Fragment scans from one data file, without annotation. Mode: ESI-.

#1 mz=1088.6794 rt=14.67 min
m/z	intensidade
85.9464	25
96.9696	48
106.8646	24
188.8781	29
194.9465	42
200.0187	33
241.7550	26
247.0246	26
542.2053	33
598.7859	42
624.1266	46
641.9155	32
647.7779	100
952.3879	35
954.8962	29

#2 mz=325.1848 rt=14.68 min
m/z	intensidade
91.3173	1
183.0128	2
325.1846	100

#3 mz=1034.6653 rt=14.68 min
m/z	intensidade
194.9469	100
317.2364	63
346.0325	73
406.3297	73
484.5904	71
537.2427	79
722.7397	74

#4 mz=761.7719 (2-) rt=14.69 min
m/z	intensidade
127.2761	11
168.3167	11
176.9362	59
194.9467	100
198.9166	10
216.9284	20
262.0955	10
307.3036	11
417.8806	11
486.1229	10
505.0186	11
590.5844	10
686.7012	21
704.7122	21
718.7499	14
722.7271	14
740.7341	55
838.7050	54

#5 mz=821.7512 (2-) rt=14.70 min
m/z	intensidade
130.0763	6
176.9361	22
194.9465	100
216.9290	14
305.9726	11
639.7730	14
696.0652	13
707.4199	13
744.7025	19
806.6523	14
842.6739	16
860.6913	49
958.6701	67
1288.1621	14
1307.3596	14

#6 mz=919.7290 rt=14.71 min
m/z	intensidade
96.9696	89
143.8731	13
176.9364	57
194.9464	100
325.8790	14
450.3464	15
706.4676	19
741.6107	65
774.5867	17

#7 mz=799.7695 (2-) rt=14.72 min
m/z	intensidade
150.1042	6
176.9361	25
194.9467	100
206.6898	9
216.9275	14
250.9775	10
287.1577	10
292.8607	11
380.8114	9
496.7554	11
542.1445	11
580.7846	12
620.7750	11
654.2817	12
718.7489	68
779.8574	12
816.7261	83
1554.9329	15

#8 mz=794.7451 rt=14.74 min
m/z	intensidade
78.9583	15
96.9697	96
97.8875	12
147.8358	14
176.9360	27
194.9461	51
198.9191	22
216.9289	24
424.7954	16
464.7849	31
482.8020	29
526.7443	61
544.7581	100
562.7652	55
580.7746	61
598.7860	59
682.4481	14

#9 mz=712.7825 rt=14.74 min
m/z	intensidade
78.9588	13
96.9694	100
139.1644	7
140.9740	8
151.9285	8
176.9351	57
194.9467	60
212.0482	9
236.8205	9
421.4763	9
478.8348	9
614.2991	9
661.8568	9

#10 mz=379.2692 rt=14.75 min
m/z	intensidade
54.9860	42
55.0673	50
72.9093	53
87.6098	52
91.3163	100
104.2931	53
131.5765	59
230.4284	65
255.6128	69

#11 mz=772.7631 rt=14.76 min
m/z	intensidade
78.9584	8
96.9696	54
176.9369	19
194.9468	37
216.9278	12
396.7981	6
400.0903	6
420.8243	8
424.7953	36
442.8083	100
460.8186	82
472.0704	8
478.8277	63
522.7762	27
540.7888	9
558.7944	12
576.8073	13
757.8488	7

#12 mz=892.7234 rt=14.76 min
m/z	intensidade
91.0915	14
96.9698	47
129.8704	13
176.9356	37
194.9466	14
198.9181	24
216.9296	19
299.8632	12
482.7928	14
526.7465	48
544.7562	75
562.7616	47
580.7747	64
580.8619	13
598.7864	100
605.3271	12

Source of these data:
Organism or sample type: Homo sapiens
Acquired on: Thermo Q Exactive Orbitrap
Material: LNCaP AI cells
Method: negative polarity, reversed-phase C18
Extract: butanol-methanol (1:1)
Strain: LNCaP AI
Run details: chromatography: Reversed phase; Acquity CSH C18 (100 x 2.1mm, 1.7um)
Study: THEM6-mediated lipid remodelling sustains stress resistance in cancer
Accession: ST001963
